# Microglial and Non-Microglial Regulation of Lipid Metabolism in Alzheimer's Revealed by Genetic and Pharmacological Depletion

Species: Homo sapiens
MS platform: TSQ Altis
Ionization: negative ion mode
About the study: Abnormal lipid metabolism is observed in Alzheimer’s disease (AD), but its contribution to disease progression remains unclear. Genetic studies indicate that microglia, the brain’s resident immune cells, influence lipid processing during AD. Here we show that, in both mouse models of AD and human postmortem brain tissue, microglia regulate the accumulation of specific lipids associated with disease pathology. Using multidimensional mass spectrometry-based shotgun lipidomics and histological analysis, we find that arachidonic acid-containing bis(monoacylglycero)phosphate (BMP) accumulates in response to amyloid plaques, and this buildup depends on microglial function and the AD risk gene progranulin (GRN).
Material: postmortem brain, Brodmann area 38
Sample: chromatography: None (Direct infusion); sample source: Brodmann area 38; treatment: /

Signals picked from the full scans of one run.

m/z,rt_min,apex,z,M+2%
736.9,0.03,4.4e4,-,-
697.4,0.04,6.9e4,-,-
894.8,0.05,6.9e4,-,-
999.4,0.05,3.6e4,-,-
977.8,0.07,4.1e4,-,-
657.1,0.08,8.5e4,-,-
741.8,0.08,8.5e4,-,-
658.6,0.09,1.4e5,-,-
833.8,0.09,1.1e5,-,-
672.1,0.09,9.6e4,-,-
636.8,0.09,9.3e4,-,-
674.5,0.09,8.5e4,-,-
969.4,0.09,6.6e4,-,-
929.0,0.09,5.4e4,-,-
914.4,0.09,5.1e4,-,-
734.7,0.11,7.5e4,-,-
623.4,0.11,7.3e4,-,-
912.7,0.11,7.0e4,-,-
950.5,0.12,1.3e5,-,-
749.4,0.12,1.2e5,-,-
687.8,0.12,1.1e5,-,-
612.7,0.12,1.0e5,-,-
947.6,0.12,1.0e5,-,-
674.9,0.12,9.2e4,-,-
632.7,0.12,8.5e4,-,-
946.7,0.12,8.0e4,-,-
982.5,0.12,7.7e4,-,-
968.8,0.12,6.2e4,1,-
957.7,0.12,5.8e4,-,-
963.6,0.12,5.2e4,-,-
968.0,0.12,5.0e4,-,-
985.6,0.12,4.8e4,-,-
989.5,0.12,4.8e4,-,-
696.5,0.13,1.1e5,-,-
608.8,0.13,9.9e4,-,-
882.6,0.13,9.5e4,-,-
737.2,0.13,7.9e4,-,-
656.7,0.13,7.6e4,-,-
813.2,0.13,7.4e4,-,-
954.3,0.13,6.2e4,-,-
961.8,0.13,5.2e4,-,-
973.8,0.13,4.2e4,-,-
996.0,0.13,3.3e4,-,-
783.3,0.15,1.0e5,-,-
676.3,0.15,8.0e4,-,-
695.9,0.15,5.4e4,-,-
993.6,0.15,4.7e4,-,-
990.0,0.15,4.1e4,-,-
715.1,0.16,1.2e5,-,-
699.2,0.16,1.1e5,-,-
651.2,0.16,1.0e5,-,-
733.4,0.16,1.0e5,-,-
650.4,0.16,9.5e4,-,-
635.8,0.16,9.0e4,-,-
663.4,0.16,8.8e4,-,-
652.8,0.16,8.2e4,-,-
880.6,0.16,8.2e4,-,-
661.7,0.16,8.2e4,-,-
697.0,0.16,8.1e4,-,-
894.2,0.16,7.5e4,-,-
622.9,0.16,7.5e4,-,-
869.0,0.16,7.5e4,-,-
647.4,0.16,7.3e4,-,-
955.5,0.16,7.0e4,-,-
668.3,0.16,6.8e4,-,-
648.1,0.16,6.6e4,-,-
624.2,0.16,6.4e4,-,-
815.9,0.16,6.2e4,-,-
951.0,0.16,5.8e4,-,-
936.7,0.16,5.7e4,-,-
988.1,0.16,5.1e4,-,-
977.3,0.16,5.0e4,-,-
743.3,0.17,1.3e5,-,-
860.0,0.17,1.1e5,-,-
703.3,0.17,9.0e4,-,-
693.0,0.17,8.9e4,-,-
880.2,0.17,8.7e4,-,-
613.8,0.17,8.6e4,-,-
681.6,0.17,8.5e4,-,-
941.9,0.17,8.1e4,1,-
676.8,0.17,8.1e4,-,-
900.8,0.17,7.8e4,-,-
934.2,0.17,7.3e4,-,-
898.7,0.17,7.2e4,-,-
963.9,0.17,6.7e4,1,-
940.2,0.17,6.1e4,-,-
926.4,0.17,5.6e4,-,-
830.6,0.19,1.2e5,-,-
736.9,0.19,1.0e5,-,-
718.0,0.19,9.5e4,-,-
646.3,0.19,9.3e4,-,-
639.1,0.19,9.1e4,-,-
606.2,0.19,8.4e4,-,-
729.8,0.19,8.2e4,-,-
634.9,0.19,7.6e4,-,-
911.6,0.19,7.5e4,-,-
706.5,0.19,7.3e4,-,-
921.8,0.19,6.5e4,-,-
955.0,0.19,6.4e4,-,-
873.2,0.19,6.4e4,-,-
989.0,0.19,5.1e4,-,-
983.5,0.19,4.7e4,-,-
979.9,0.19,4.6e4,-,-
949.2,0.19,4.5e4,-,-
609.9,0.20,1.1e5,-,-
610.9,0.20,9.2e4,-,-
855.7,0.20,9.1e4,-,-
695.1,0.20,8.0e4,-,-
697.4,0.20,8.0e4,-,-
631.3,0.20,7.9e4,-,-
680.2,0.20,7.8e4,-,-
877.8,0.20,6.7e4,-,-
958.5,0.20,5.8e4,-,-
998.9,0.20,4.8e4,-,-
611.8,0.21,1.1e5,-,-
654.6,0.21,1.1e5,-,-
607.9,0.21,9.4e4,-,-
916.2,0.21,9.4e4,-,-
714.0,0.21,9.3e4,-,-
613.0,0.21,7.9e4,-,-
616.1,0.21,7.3e4,-,-
604.3,0.21,7.2e4,-,-
632.7,0.21,7.1e4,-,-
972.5,0.21,6.5e4,-,-
950.1,0.21,5.2e4,-,-
915.1,0.21,5.0e4,-,-
979.5,0.21,4.3e4,-,-
619.8,0.23,1.1e5,-,-
659.2,0.23,9.6e4,-,-
617.9,0.23,7.4e4,-,-
939.5,0.23,5.8e4,-,-
900.2,0.23,5.4e4,-,-
913.3,0.23,4.9e4,-,-
945.0,0.23,4.0e4,-,-
970.6,0.23,2.8e4,-,-
678.4,0.24,2.3e5,-,-
602.7,0.24,1.4e5,-,-
734.3,0.24,7.4e4,-,-
975.1,0.24,6.9e4,-,-
979.1,0.24,4.8e4,-,-
990.4,0.24,4.4e4,-,-
996.9,0.24,3.9e4,-,-
978.1,0.24,3.8e4,-,-
937.9,0.24,3.5e4,-,-
961.5,0.24,3.4e4,-,-
675.8,0.25,8.2e4,-,-
843.9,0.25,8.0e4,-,-
657.1,0.25,7.1e4,-,-
705.1,0.25,7.0e4,-,-
662.2,0.25,6.5e4,-,-
963.2,0.25,5.7e4,-,-
626.2,0.27,6.6e4,-,-
947.2,0.27,4.2e4,-,-
713.1,0.28,8.3e4,-,-
640.5,0.28,6.3e4,-,-
942.2,0.28,5.0e4,-,-
940.8,0.28,4.3e4,-,-
602.2,0.29,9.3e4,-,-
827.9,0.29,9.3e4,-,-
629.7,0.29,8.7e4,-,-
969.4,0.29,5.5e4,-,-
875.4,0.29,5.3e4,-,-
894.5,0.29,5.2e4,-,-
999.4,0.29,4.5e4,-,-
984.5,0.29,4.2e4,-,-
937.5,0.29,4.0e4,-,-
994.2,0.29,3.3e4,-,-
738.2,0.31,1.8e5,-,-
675.3,0.31,8.8e4,-,-
712.1,0.31,7.2e4,-,-
697.8,0.31,6.0e4,-,-
995.5,0.31,4.0e4,-,-
670.2,0.32,8.4e4,-,-
921.2,0.32,5.7e4,-,-
608.5,0.32,5.2e4,-,-
996.0,0.32,4.9e4,-,-
691.3,0.33,8.0e4,-,-
953.8,0.33,6.4e4,-,-
935.5,0.33,6.0e4,-,-
912.2,0.33,5.9e4,-,-
985.0,0.33,3.5e4,-,-
958.6,0.33,3.4e4,-,-
719.1,0.35,8.6e4,-,-
630.3,0.35,8.5e4,-,-
741.7,0.35,7.9e4,-,-
625.1,0.35,7.4e4,-,-
614.1,0.35,6.1e4,-,-
867.4,0.35,5.9e4,-,-
978.6,0.35,5.5e4,-,-
899.1,0.35,4.3e4,-,-
957.2,0.35,4.3e4,-,-
995.2,0.35,3.3e4,-,-
787.8,0.36,1.3e5,-,-
680.5,0.36,1.0e5,-,-
633.1,0.36,5.6e4,-,-
941.7,0.36,5.2e4,-,-
679.6,0.37,1.0e5,-,-
635.5,0.37,8.3e4,-,-
614.6,0.37,8.3e4,-,-
713.5,0.37,8.0e4,-,-
